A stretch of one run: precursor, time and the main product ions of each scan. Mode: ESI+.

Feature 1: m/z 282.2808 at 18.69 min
m/z:
123.086; 152.114; 163.081; 177.202; 179.039; 191.101; 247.200; 248.156; 263.090; 265.227
abundance:
230; 129; 172; 200; 121; 210; 999; 258; 238; 828

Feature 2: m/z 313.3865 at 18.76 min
m/z:
203.044; 213.076; 227.136; 228.030; 253.228; 257.166; 267.126; 277.101; 295.156; 296.286
abundance:
199; 161; 432; 206; 148; 163; 999; 129; 395; 275

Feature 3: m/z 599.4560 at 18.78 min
m/z:
388.147; 538.359; 552.740; 553.657; 556.274; 570.143; 570.937; 576.375; 576.962; 581.923
abundance:
680; 680; 806; 658; 695; 952; 847; 999; 592; 738

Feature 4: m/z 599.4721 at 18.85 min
m/z:
499.508; 526.889; 527.464; 551.964; 553.105; 554.209; 557.152; 562.711; 571.397; 572.460
abundance:
538; 477; 434; 999; 755; 516; 563; 603; 677; 603

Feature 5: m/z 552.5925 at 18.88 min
m/z:
359.845; 361.827; 362.959; 490.584; 491.053; 492.096; 492.742; 494.175; 523.467; 534.232
abundance:
187; 999; 251; 172; 189; 195; 206; 175; 203; 183

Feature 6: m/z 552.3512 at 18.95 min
m/z:
361.848; 362.826; 490.767; 491.813; 494.165; 522.200; 523.058; 523.438; 527.648; 534.765
abundance:
999; 312; 205; 209; 210; 140; 261; 150; 143; 126

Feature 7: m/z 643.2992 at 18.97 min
m/z:
520.784; 550.031; 550.926; 551.875; 552.850; 583.994; 598.947; 619.616; 626.189; 630.334
abundance:
240; 257; 999; 353; 607; 259; 263; 238; 273; 258

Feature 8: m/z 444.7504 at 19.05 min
m/z:
226.022; 227.147; 275.022; 373.053; 376.769; 399.959; 422.710; 426.167; 428.959; 433.866
abundance:
567; 912; 543; 999; 573; 468; 817; 666; 609; 485

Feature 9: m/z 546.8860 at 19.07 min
m/z:
292.866; 404.178; 418.460; 453.209; 479.835; 525.742; 528.370; 529.429; 529.932; 536.666
abundance:
673; 549; 494; 613; 999; 547; 508; 504; 826; 490

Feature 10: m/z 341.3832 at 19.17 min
m/z:
109.140; 124.962; 191.115; 193.866; 220.053; 247.772; 273.055; 285.313; 312.116; 322.199
abundance:
680; 310; 407; 415; 363; 999; 675; 316; 550; 694

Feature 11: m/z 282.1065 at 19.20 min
m/z:
135.104; 137.103; 155.121; 165.099; 177.174; 191.147; 247.171; 263.227; 264.774; 265.259
abundance:
244; 348; 213; 192; 400; 218; 999; 402; 390; 578

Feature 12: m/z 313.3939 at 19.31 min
m/z:
109.030; 123.135; 171.080; 173.109; 196.973; 227.156; 243.178; 267.254; 295.151; 296.208
abundance:
272; 296; 482; 350; 542; 620; 254; 282; 999; 436

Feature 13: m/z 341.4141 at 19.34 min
m/z:
123.067; 135.111; 136.991; 167.129; 247.085; 267.272; 277.147; 285.235; 322.171; 324.180
abundance:
450; 255; 266; 287; 320; 512; 330; 317; 999; 264

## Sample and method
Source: Fungi
Acquired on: amaZon X
Preparation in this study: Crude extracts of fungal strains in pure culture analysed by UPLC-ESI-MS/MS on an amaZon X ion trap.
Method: UPLC-ESI-MS/MS, amaZon X
Setting: root endosphere isolate
Material: crude extract of pure fungal culture
Study: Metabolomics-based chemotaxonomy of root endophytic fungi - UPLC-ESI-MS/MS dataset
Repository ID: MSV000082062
